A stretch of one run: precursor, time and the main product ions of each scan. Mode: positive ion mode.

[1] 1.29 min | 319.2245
x <- c(111.046, 134.979, 161.100, 162.974, 164.969, 180.985, 181.995, 192.890, 197.012, 198.993, 207.140, 211.928, 239.022, 240.985, 241.942, 241.991, 242.987, 257.043, 259.003, 281.191, 299.003, 317.153)
I <- c(5, 4, 4, 100, 13, 24, 4, 5, 6, 8, 6, 6, 5, 36, 5, 7, 12, 4, 4, 4, 5, 4)

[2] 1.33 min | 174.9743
x <- c(97.995, 106.999, 107.999, 116.004, 116.976, 117.000, 120.002, 125.009, 129.059, 130.038, 137.002, 137.997, 138.952, 139.005, 141.984, 144.990, 146.007, 147.004, 154.025, 156.963, 158.001, 174.971)
I <- c(33, 100, 14, 93, 8, 11, 9, 30, 7, 7, 56, 8, 15, 9, 8, 7, 78, 8, 7, 31, 10, 25)

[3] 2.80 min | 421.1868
x <- c(179.065, 208.069, 211.094, 233.070, 245.115, 265.066, 276.131, 288.140, 291.120, 317.137, 345.135, 361.160, 375.142, 376.143, 385.150, 387.179, 403.170, 404.179, 405.183, 406.196, 419.166, 421.184)
I <- c(5, 5, 5, 5, 7, 6, 5, 5, 5, 11, 5, 9, 12, 6, 5, 6, 12, 6, 6, 5, 38, 100)

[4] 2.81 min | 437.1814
x <- c(107.053, 153.054, 197.098, 223.093, 253.107, 268.098, 289.101, 293.099, 315.125, 317.141, 331.099, 333.126, 335.110, 335.147, 391.139, 392.144, 393.154, 403.135, 419.163, 422.177, 435.166, 437.178)
I <- c(8, 11, 7, 8, 9, 7, 10, 10, 10, 7, 9, 18, 9, 11, 7, 10, 12, 9, 19, 10, 29, 100)

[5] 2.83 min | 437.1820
x <- c(167.066, 208.072, 233.085, 251.097, 253.109, 254.105, 263.093, 265.072, 277.103, 289.101, 303.119, 315.115, 333.104, 350.131, 377.165, 389.123, 391.132, 392.134, 417.151, 419.160, 435.162, 437.178)
I <- c(6, 6, 7, 11, 6, 6, 6, 6, 8, 10, 6, 9, 5, 5, 6, 6, 7, 6, 10, 9, 16, 100)

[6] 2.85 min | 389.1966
x <- c(109.068, 149.064, 205.084, 209.113, 213.042, 219.074, 219.106, 249.049, 249.112, 251.132, 289.110, 291.059, 292.187, 295.072, 331.203, 342.704, 359.149, 371.185, 375.143, 387.101, 387.177, 389.192)
I <- c(10, 9, 38, 16, 14, 11, 12, 9, 12, 10, 12, 9, 9, 12, 9, 11, 9, 11, 9, 12, 54, 100)

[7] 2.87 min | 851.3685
x <- c(233.077, 235.100, 305.101, 335.151, 349.129, 391.201, 405.187, 406.196, 409.211, 419.167, 421.184, 422.188, 423.200, 435.158, 437.177, 438.181, 439.193, 451.153, 453.173, 454.175, 455.185, 470.181)
I <- c(20, 19, 32, 17, 17, 17, 38, 33, 16, 58, 68, 27, 40, 48, 100, 54, 52, 29, 67, 34, 35, 17)

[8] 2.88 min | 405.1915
x <- c(205.086, 209.081, 209.114, 223.095, 225.108, 257.110, 261.112, 265.110, 299.114, 301.142, 317.132, 329.137, 357.128, 359.147, 369.177, 385.165, 386.169, 387.176, 388.183, 389.194, 403.172, 405.188)
I <- c(4, 2, 5, 2, 2, 2, 2, 2, 3, 4, 2, 4, 4, 4, 3, 4, 3, 5, 2, 3, 26, 100)

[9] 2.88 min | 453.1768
x <- c(115.051, 147.042, 207.059, 208.076, 211.051, 212.076, 248.095, 281.097, 295.074, 305.097, 335.109, 337.126, 349.123, 351.105, 379.133, 391.173, 409.143, 419.166, 435.159, 437.165, 451.157, 453.173)
I <- c(10, 14, 8, 9, 16, 11, 12, 9, 7, 9, 13, 9, 16, 9, 8, 10, 8, 9, 9, 9, 11, 100)

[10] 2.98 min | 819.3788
x <- c(317.133, 319.114, 329.140, 361.164, 375.143, 376.138, 387.174, 388.184, 389.191, 403.173, 405.188, 407.202, 419.166, 421.182, 422.187, 423.196, 424.198, 435.163, 437.176, 438.181, 439.190, 453.169)
I <- c(7, 6, 12, 7, 22, 7, 15, 9, 6, 22, 33, 7, 27, 100, 27, 22, 8, 6, 34, 12, 11, 27)

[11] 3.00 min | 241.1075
x <- c(109.029, 111.083, 116.970, 127.037, 143.083, 152.990, 155.087, 161.085, 162.971, 165.016, 166.999, 167.036, 177.059, 183.050, 202.075, 203.027, 204.020, 210.079, 211.088, 239.130, 239.168, 241.105)
I <- c(7, 7, 11, 10, 7, 12, 6, 8, 9, 7, 6, 7, 7, 8, 7, 7, 7, 16, 8, 7, 8, 100)

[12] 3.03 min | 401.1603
x <- c(117.070, 143.083, 145.062, 147.078, 156.097, 165.057, 179.069, 191.067, 205.086, 206.083, 219.103, 225.043, 227.103, 231.099, 249.158, 261.109, 299.127, 307.163, 319.117, 357.129, 363.176, 385.161)
I <- c(18, 18, 17, 32, 17, 17, 19, 36, 26, 23, 16, 17, 25, 18, 19, 16, 83, 16, 18, 100, 16, 30)

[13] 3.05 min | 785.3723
x <- c(317.137, 361.161, 369.172, 375.141, 385.163, 386.164, 387.177, 388.180, 389.191, 390.191, 391.207, 401.155, 403.171, 404.176, 405.189, 406.193, 407.168, 407.201, 419.166, 421.182, 422.184, 423.199)
I <- c(11, 12, 14, 27, 17, 10, 64, 16, 57, 22, 25, 14, 36, 20, 50, 17, 9, 36, 20, 100, 18, 14)

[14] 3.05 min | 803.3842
x <- c(277.101, 317.131, 329.136, 331.152, 359.145, 375.139, 387.174, 388.178, 389.188, 391.215, 403.173, 404.175, 405.187, 406.191, 407.205, 408.207, 419.165, 421.182, 422.185, 423.197, 437.177, 801.351)
I <- c(10, 11, 11, 16, 13, 14, 17, 16, 9, 16, 49, 13, 59, 39, 44, 12, 24, 100, 30, 20, 20, 10)

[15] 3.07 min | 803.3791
x <- c(191.068, 273.112, 289.109, 359.147, 385.161, 387.178, 389.191, 390.204, 391.209, 403.172, 404.179, 405.188, 406.187, 407.203, 419.168, 421.180, 422.185, 423.194, 424.199, 435.235, 437.147, 801.361)
I <- c(13, 10, 11, 12, 10, 31, 34, 11, 16, 45, 12, 100, 22, 67, 26, 87, 33, 22, 15, 11, 17, 16)

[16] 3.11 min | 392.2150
x <- c(113.062, 133.073, 145.086, 147.083, 159.000, 161.055, 167.002, 191.069, 193.083, 209.119, 230.091, 237.072, 257.148, 306.146, 331.169, 343.148, 345.169, 363.177, 372.191, 373.200, 389.191, 390.195)
I <- c(14, 14, 12, 22, 12, 12, 12, 12, 16, 17, 12, 14, 13, 13, 12, 13, 17, 14, 17, 16, 44, 100)

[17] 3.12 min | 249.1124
x <- c(97.028, 114.063, 133.065, 145.104, 147.025, 147.978, 149.055, 158.031, 162.100, 164.996, 178.032, 187.007, 189.161, 191.071, 191.108, 201.145, 205.126, 210.099, 211.028, 211.106, 247.137, 249.109)
I <- c(6, 6, 7, 7, 6, 6, 11, 6, 6, 7, 7, 6, 7, 7, 7, 7, 6, 7, 6, 6, 6, 100)

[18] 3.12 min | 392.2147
x <- c(170.063, 188.013, 205.081, 206.087, 213.100, 213.160, 217.123, 225.122, 239.053, 287.172, 308.127, 313.183, 343.153, 344.154, 345.126, 345.150, 359.153, 373.199, 374.206, 389.191, 390.195, 392.212)
I <- c(18, 18, 23, 17, 20, 16, 21, 24, 33, 17, 18, 17, 31, 23, 20, 27, 18, 39, 18, 65, 100, 59)

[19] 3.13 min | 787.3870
x <- c(179.067, 277.103, 317.135, 318.146, 375.145, 385.161, 387.177, 388.180, 389.192, 390.199, 391.208, 392.213, 403.174, 405.187, 406.191, 407.203, 408.205, 419.159, 421.183, 422.183, 423.201, 787.376)
I <- c(15, 15, 12, 14, 22, 12, 59, 27, 54, 20, 43, 17, 61, 66, 15, 54, 19, 15, 100, 36, 26, 16)

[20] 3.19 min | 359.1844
x <- c(60.907, 105.032, 116.985, 123.081, 129.074, 139.002, 145.105, 149.062, 151.073, 155.081, 175.075, 193.123, 199.084, 209.150, 231.092, 233.157, 242.056, 282.960, 299.158, 327.191, 357.166, 359.181)
I <- c(10, 9, 9, 10, 14, 9, 17, 23, 10, 10, 12, 16, 9, 11, 11, 13, 11, 11, 16, 14, 22, 100)

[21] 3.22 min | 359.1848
x <- c(107.049, 119.044, 125.097, 163.112, 183.103, 194.073, 197.051, 205.114, 231.037, 244.117, 245.116, 263.144, 275.137, 297.179, 316.034, 316.246, 322.124, 330.132, 357.132, 357.168, 357.200, 359.180)
I <- c(12, 11, 12, 12, 19, 13, 13, 12, 12, 13, 21, 14, 12, 12, 12, 16, 12, 12, 13, 17, 15, 100)

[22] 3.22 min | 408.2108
x <- c(105.071, 109.071, 131.045, 155.089, 165.050, 179.101, 183.062, 195.103, 219.093, 253.084, 259.116, 289.099, 303.164, 311.160, 319.114, 343.145, 360.145, 373.196, 388.169, 389.186, 405.186, 406.196)
I <- c(30, 32, 50, 31, 31, 29, 29, 29, 46, 30, 35, 45, 62, 39, 35, 41, 41, 44, 43, 66, 100, 65)

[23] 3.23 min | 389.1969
x <- c(133.065, 175.074, 190.101, 191.069, 205.081, 245.114, 283.133, 285.110, 285.145, 303.121, 315.118, 327.191, 328.196, 341.135, 343.151, 344.157, 369.167, 371.179, 372.185, 373.196, 387.178, 389.194)
I <- c(2, 2, 3, 4, 3, 4, 2, 2, 5, 5, 3, 10, 4, 4, 18, 2, 4, 8, 3, 3, 88, 100)

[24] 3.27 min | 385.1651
x <- c(121.028, 145.101, 147.083, 151.116, 163.071, 171.090, 177.130, 179.115, 179.152, 191.067, 213.125, 223.060, 243.098, 285.145, 315.188, 316.197, 337.149, 341.135, 343.151, 369.166, 383.146, 385.161)
I <- c(22, 27, 41, 29, 25, 23, 33, 22, 23, 28, 24, 25, 20, 22, 25, 24, 22, 27, 31, 30, 36, 100)

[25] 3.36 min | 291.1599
x <- c(116.083, 119.086, 123.077, 131.047, 135.080, 136.992, 151.077, 173.097, 181.098, 181.128, 191.103, 207.138, 214.121, 217.123, 232.025, 249.036, 257.190, 267.062, 275.197, 289.140, 289.178, 291.156)
I <- c(9, 15, 10, 8, 14, 9, 15, 11, 8, 9, 10, 10, 100, 14, 9, 8, 12, 9, 10, 23, 30, 37)

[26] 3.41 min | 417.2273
x <- c(135.042, 141.063, 157.065, 163.108, 171.085, 178.114, 221.115, 222.116, 234.063, 239.122, 252.114, 261.179, 269.040, 273.104, 277.104, 301.183, 339.198, 366.134, 385.107, 387.172, 415.211, 417.222)
I <- c(6, 5, 6, 5, 5, 6, 100, 19, 5, 20, 6, 6, 6, 5, 9, 6, 6, 7, 8, 7, 16, 29)

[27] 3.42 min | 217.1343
x <- c(105.000, 109.104, 123.020, 123.042, 129.052, 130.024, 133.108, 147.055, 148.060, 171.132, 173.093, 177.125, 178.960, 181.121, 184.082, 185.158, 188.094, 199.127, 201.069, 215.127, 215.154, 217.134)
I <- c(6, 6, 6, 6, 6, 10, 7, 90, 10, 6, 6, 6, 8, 19, 6, 6, 7, 12, 6, 7, 6, 100)

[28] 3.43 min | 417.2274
x <- c(123.097, 168.042, 169.016, 190.103, 207.071, 210.086, 217.128, 219.104, 221.071, 221.115, 226.076, 229.036, 239.118, 246.152, 247.132, 317.164, 373.163, 379.104, 387.190, 391.201, 415.203, 417.225)
I <- c(8, 9, 9, 9, 9, 12, 11, 9, 8, 100, 9, 9, 13, 8, 8, 9, 11, 9, 9, 9, 45, 40)

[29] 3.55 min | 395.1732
x <- c(145.107, 147.078, 151.108, 157.101, 158.105, 165.009, 169.099, 193.084, 201.024, 205.062, 207.068, 253.079, 276.125, 288.136, 295.062, 302.130, 307.144, 315.157, 316.307, 392.212, 393.219, 395.168)
I <- c(11, 11, 16, 11, 10, 11, 12, 16, 10, 10, 10, 10, 13, 10, 10, 11, 10, 10, 10, 15, 17, 100)

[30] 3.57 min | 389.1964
x <- c(137.055, 159.079, 166.063, 191.068, 205.084, 219.096, 231.100, 245.114, 285.145, 287.123, 287.161, 288.131, 301.106, 303.119, 325.136, 327.187, 343.150, 344.152, 369.168, 371.181, 387.176, 389.193)
I <- c(5, 5, 7, 26, 7, 7, 5, 12, 19, 7, 5, 7, 8, 7, 6, 7, 30, 9, 6, 7, 33, 100)

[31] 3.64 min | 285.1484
x <- c(121.100, 131.085, 136.117, 139.115, 153.017, 161.098, 165.086, 169.111, 171.124, 177.016, 183.119, 189.111, 194.084, 200.111, 205.193, 208.169, 210.158, 247.061, 254.093, 265.195, 283.203, 285.147)
I <- c(8, 10, 8, 9, 8, 8, 9, 8, 9, 7, 8, 8, 8, 9, 8, 8, 8, 8, 8, 10, 10, 100)

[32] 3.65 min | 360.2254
x <- c(117.071, 119.089, 135.086, 144.086, 148.055, 177.051, 177.138, 189.098, 198.125, 199.021, 207.107, 234.091, 273.118, 277.095, 285.139, 298.126, 299.169, 341.207, 342.214, 345.164, 354.127, 360.223)
I <- c(12, 12, 13, 12, 11, 12, 11, 13, 12, 11, 12, 12, 12, 11, 18, 12, 13, 50, 24, 12, 12, 100)

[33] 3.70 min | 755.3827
x <- c(179.069, 191.067, 195.029, 227.061, 231.100, 237.081, 245.114, 305.090, 325.141, 343.149, 343.183, 353.151, 357.153, 371.149, 371.176, 373.194, 387.153, 389.193, 390.197, 391.199, 405.184, 755.373)
I <- c(15, 23, 11, 12, 15, 12, 27, 12, 21, 14, 15, 17, 13, 16, 27, 12, 21, 100, 39, 17, 12, 12)

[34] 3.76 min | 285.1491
x <- c(105.070, 117.069, 131.086, 159.111, 165.972, 166.077, 181.051, 181.085, 183.073, 191.034, 193.103, 193.131, 199.149, 203.089, 220.100, 222.086, 243.138, 247.071, 248.179, 269.146, 283.185, 285.147)
I <- c(3, 3, 3, 3, 3, 3, 3, 4, 4, 3, 3, 3, 6, 3, 4, 3, 3, 3, 4, 6, 3, 100)

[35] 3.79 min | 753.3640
x <- c(151.036, 161.098, 191.069, 199.074, 205.080, 231.099, 232.106, 235.065, 245.117, 285.148, 288.115, 325.138, 343.152, 371.151, 371.186, 387.148, 387.178, 388.191, 389.193, 390.196, 391.198, 753.367)
I <- c(3, 3, 11, 4, 4, 12, 4, 3, 10, 10, 3, 5, 12, 3, 4, 4, 5, 3, 100, 23, 4, 3)

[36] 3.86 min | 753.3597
x <- c(151.035, 179.066, 191.069, 205.056, 205.086, 215.101, 231.099, 232.103, 239.102, 245.115, 285.144, 302.151, 311.097, 325.135, 343.148, 369.140, 371.187, 387.145, 389.195, 390.199, 391.200, 539.267)
I <- c(6, 4, 10, 4, 4, 4, 17, 3, 5, 7, 9, 3, 3, 4, 11, 4, 3, 5, 100, 28, 3, 3)

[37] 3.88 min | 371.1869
x <- c(152.046, 187.073, 189.090, 206.090, 217.085, 225.125, 239.140, 244.105, 247.095, 267.136, 268.141, 269.143, 283.131, 287.126, 297.144, 325.142, 326.146, 327.159, 353.172, 354.178, 355.190, 371.185)
I <- c(4, 9, 3, 3, 3, 3, 3, 3, 3, 54, 13, 3, 5, 3, 6, 11, 3, 3, 9, 3, 4, 100)

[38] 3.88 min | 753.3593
x <- c(151.035, 179.066, 191.066, 198.101, 231.098, 235.063, 239.102, 267.132, 285.145, 303.119, 343.150, 344.157, 355.188, 369.133, 371.150, 371.178, 387.147, 388.148, 389.194, 390.197, 405.157, 751.378)
I <- c(5, 3, 11, 3, 5, 5, 4, 3, 10, 4, 17, 5, 3, 5, 3, 4, 8, 3, 100, 19, 4, 3)

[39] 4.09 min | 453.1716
x <- c(119.089, 121.067, 128.082, 184.068, 187.080, 235.090, 237.100, 249.045, 253.072, 283.033, 289.136, 335.035, 347.178, 373.185, 379.140, 391.149, 391.177, 405.150, 433.034, 435.273, 451.184, 453.168)
I <- c(9, 9, 9, 8, 8, 13, 8, 10, 11, 9, 9, 9, 9, 9, 10, 8, 8, 16, 9, 9, 11, 100)

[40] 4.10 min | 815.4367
x <- c(205.079, 218.132, 240.097, 243.129, 279.132, 318.128, 357.183, 363.078, 401.230, 402.233, 403.262, 421.825, 437.195, 438.195, 439.204, 443.307, 455.165, 463.209, 544.720, 559.483, 596.276, 598.300)
I <- c(6, 6, 6, 6, 6, 6, 7, 6, 60, 20, 14, 7, 100, 43, 15, 6, 6, 6, 6, 6, 6, 6)

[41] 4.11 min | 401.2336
x <- c(105.071, 119.087, 123.940, 135.076, 153.029, 165.019, 167.091, 190.026, 241.011, 260.118, 265.961, 277.075, 278.106, 284.112, 295.124, 333.144, 359.047, 371.171, 387.156, 392.197, 399.212, 401.229)
I <- c(5, 6, 4, 4, 4, 3, 4, 4, 4, 4, 4, 4, 4, 4, 6, 4, 5, 5, 4, 6, 13, 100)

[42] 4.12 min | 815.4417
x <- c(214.048, 235.090, 249.111, 291.109, 319.113, 321.064, 333.140, 376.087, 389.200, 400.213, 401.230, 402.232, 403.235, 421.127, 437.192, 438.196, 439.198, 449.160, 451.180, 453.206, 493.255, 812.372)
I <- c(5, 4, 4, 4, 4, 4, 5, 5, 6, 6, 80, 24, 6, 5, 100, 35, 11, 4, 5, 5, 4, 5)

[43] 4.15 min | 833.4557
x <- c(121.067, 150.199, 177.127, 265.208, 277.078, 309.151, 328.124, 371.182, 373.197, 406.146, 417.225, 418.223, 419.238, 420.246, 437.194, 438.196, 453.170, 454.167, 467.197, 469.325, 491.413, 499.305)
I <- c(9, 8, 7, 9, 8, 8, 8, 19, 8, 7, 39, 23, 29, 18, 100, 35, 9, 7, 9, 8, 10, 8)

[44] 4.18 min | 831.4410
x <- c(195.963, 207.137, 217.137, 222.181, 229.120, 267.108, 331.149, 371.189, 373.193, 373.217, 399.210, 415.207, 417.224, 418.228, 419.238, 422.271, 437.191, 438.194, 439.200, 440.204, 445.149, 453.163)
I <- c(7, 6, 7, 6, 15, 7, 7, 11, 9, 6, 9, 11, 77, 14, 27, 7, 100, 35, 10, 9, 6, 19)

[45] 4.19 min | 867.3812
x <- c(123.077, 176.120, 179.069, 193.081, 199.093, 267.095, 299.127, 367.144, 403.136, 411.002, 413.184, 437.191, 438.196, 449.308, 450.203, 453.168, 454.169, 455.167, 483.097, 526.197, 788.422, 790.609)
I <- c(3, 3, 3, 3, 3, 3, 3, 3, 3, 3, 3, 15, 12, 3, 3, 100, 21, 15, 3, 3, 3, 3)

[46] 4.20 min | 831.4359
x <- c(147.958, 166.102, 187.037, 193.086, 195.091, 233.111, 285.144, 313.182, 340.009, 371.178, 372.188, 413.202, 414.285, 415.206, 415.348, 417.223, 418.229, 419.237, 437.193, 438.198, 453.168, 477.249)
I <- c(9, 9, 8, 8, 8, 9, 14, 8, 9, 12, 16, 11, 10, 26, 8, 60, 25, 16, 100, 27, 28, 8)

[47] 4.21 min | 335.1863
x <- c(129.067, 145.100, 147.113, 149.096, 154.092, 157.100, 161.134, 171.114, 173.132, 197.129, 199.146, 208.120, 219.136, 231.141, 299.195, 301.207, 315.198, 316.202, 317.213, 333.168, 333.200, 335.184)
I <- c(14, 13, 15, 15, 13, 14, 30, 14, 22, 11, 11, 14, 22, 11, 11, 12, 21, 14, 12, 13, 29, 100)

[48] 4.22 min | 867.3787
x <- c(149.098, 248.070, 260.064, 349.178, 358.218, 436.017, 437.196, 438.199, 451.284, 453.167, 453.392, 454.165, 455.171, 458.283, 500.153, 517.131, 557.330, 664.241, 689.332, 734.821, 756.380, 812.772)
I <- c(8, 7, 6, 6, 6, 6, 26, 7, 6, 100, 7, 46, 29, 5, 6, 6, 5, 6, 6, 5, 6, 6)

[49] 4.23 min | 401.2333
x <- c(118.055, 129.079, 176.114, 180.981, 207.048, 209.052, 219.077, 225.044, 230.010, 233.044, 235.002, 244.083, 247.180, 252.184, 259.125, 269.154, 291.070, 334.155, 345.199, 357.239, 399.211, 401.229)
I <- c(3, 3, 3, 3, 3, 3, 3, 3, 3, 5, 3, 3, 3, 3, 3, 5, 3, 3, 3, 3, 9, 100)

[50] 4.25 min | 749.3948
x <- c(119.096, 137.960, 180.994, 212.078, 219.095, 253.079, 269.158, 298.099, 335.182, 354.180, 360.236, 371.148, 372.134, 373.189, 395.159, 396.177, 403.219, 405.190, 437.192, 438.197, 439.201, 563.266)
I <- c(9, 10, 9, 10, 9, 11, 9, 9, 10, 9, 9, 9, 9, 8, 10, 8, 9, 9, 100, 34, 17, 8)

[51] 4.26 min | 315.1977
x <- c(117.073, 131.089, 137.059, 147.116, 157.100, 161.101, 162.110, 163.120, 171.113, 199.111, 207.114, 238.128, 249.146, 250.154, 267.157, 268.163, 295.048, 295.189, 295.226, 299.198, 313.182, 315.193)
I <- c(8, 10, 14, 13, 11, 8, 8, 8, 11, 9, 9, 11, 100, 21, 11, 10, 9, 10, 9, 11, 9, 17)

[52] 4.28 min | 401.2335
x <- c(105.071, 177.051, 180.072, 180.139, 182.089, 229.117, 235.089, 235.973, 236.096, 241.045, 297.182, 304.112, 311.665, 339.194, 357.062, 357.175, 358.000, 371.175, 387.176, 395.179, 399.214, 401.229)
I <- c(2, 3, 3, 2, 2, 4, 2, 2, 2, 3, 3, 2, 3, 2, 2, 3, 2, 3, 2, 2, 8, 100)

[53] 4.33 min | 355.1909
x <- c(103.076, 117.919, 140.973, 155.089, 168.107, 175.130, 187.145, 219.139, 243.086, 247.061, 248.117, 252.124, 267.053, 303.165, 316.158, 325.146, 331.301, 335.105, 337.179, 353.173, 353.240, 355.186)
I <- c(19, 11, 9, 12, 7, 7, 9, 7, 7, 10, 8, 8, 9, 9, 7, 8, 9, 10, 15, 10, 11, 100)

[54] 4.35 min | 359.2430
x <- c(143.084, 149.096, 206.058, 207.036, 213.048, 233.066, 269.142, 271.934, 277.871, 287.113, 293.110, 299.200, 311.146, 315.019, 335.149, 339.187, 341.204, 342.258, 356.190, 356.352, 357.204, 359.240)
I <- c(1, 1, 1, 1, 1, 1, 1, 1, 1, 1, 1, 1, 1, 1, 1, 1, 1, 1, 1, 1, 24, 100)

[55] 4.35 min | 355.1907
x <- c(103.076, 115.036, 126.065, 131.045, 132.045, 138.065, 148.045, 163.138, 175.131, 179.077, 181.104, 199.149, 225.032, 240.199, 246.114, 251.164, 256.105, 333.159, 337.177, 338.180, 353.178, 355.189)
I <- c(6, 7, 6, 6, 6, 7, 7, 6, 9, 7, 6, 6, 8, 6, 6, 6, 8, 6, 9, 7, 6, 100)

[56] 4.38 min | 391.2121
x <- c(135.077, 151.035, 191.069, 192.069, 207.098, 223.054, 231.100, 245.118, 247.130, 257.113, 285.109, 285.149, 287.162, 303.122, 304.126, 317.137, 355.188, 356.192, 357.207, 388.185, 389.194, 391.211)
I <- c(11, 26, 100, 13, 21, 10, 9, 20, 15, 9, 18, 12, 13, 53, 14, 9, 13, 12, 28, 9, 13, 39)

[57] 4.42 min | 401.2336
x <- c(107.086, 109.099, 167.125, 187.116, 191.065, 201.128, 202.072, 217.026, 233.081, 238.088, 247.891, 249.061, 255.090, 272.141, 284.086, 297.134, 322.131, 323.095, 333.137, 338.865, 357.166, 399.212)
I <- c(37, 32, 30, 35, 30, 43, 32, 35, 34, 33, 32, 36, 32, 34, 40, 33, 36, 32, 35, 30, 31, 100)

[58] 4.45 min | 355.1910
x <- c(133.101, 145.104, 149.096, 154.931, 156.073, 175.143, 189.087, 217.123, 224.117, 259.204, 265.153, 269.109, 269.161, 275.012, 286.102, 289.177, 297.910, 307.126, 335.156, 337.173, 353.172, 355.189)
I <- c(3, 3, 4, 3, 3, 4, 3, 3, 3, 3, 3, 3, 3, 4, 3, 3, 3, 3, 3, 5, 6, 100)

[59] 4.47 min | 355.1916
x <- c(102.853, 103.077, 123.082, 139.110, 235.097, 239.056, 249.149, 270.914, 277.158, 285.113, 291.168, 295.162, 304.046, 306.153, 314.141, 316.902, 335.223, 337.179, 339.192, 344.132, 353.173, 355.187)
I <- c(3, 4, 7, 3, 3, 3, 3, 3, 3, 3, 4, 3, 3, 4, 3, 3, 3, 5, 4, 4, 5, 100)

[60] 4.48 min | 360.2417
x <- c(119.048, 120.997, 121.098, 132.996, 173.012, 194.042, 201.086, 203.098, 207.137, 208.129, 209.078, 211.172, 227.950, 261.166, 263.161, 267.173, 281.205, 287.198, 298.106, 311.174, 357.193, 358.208)
I <- c(44, 40, 59, 43, 44, 36, 35, 35, 34, 35, 35, 38, 40, 41, 35, 43, 34, 35, 40, 34, 58, 100)

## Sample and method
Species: Cyanobacteria
MS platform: maXis
Preparation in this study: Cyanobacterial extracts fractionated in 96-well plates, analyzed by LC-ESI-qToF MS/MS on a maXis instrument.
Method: LC-ESI-qToF MS/MS, maXis
Dataset: Cyanobacteria
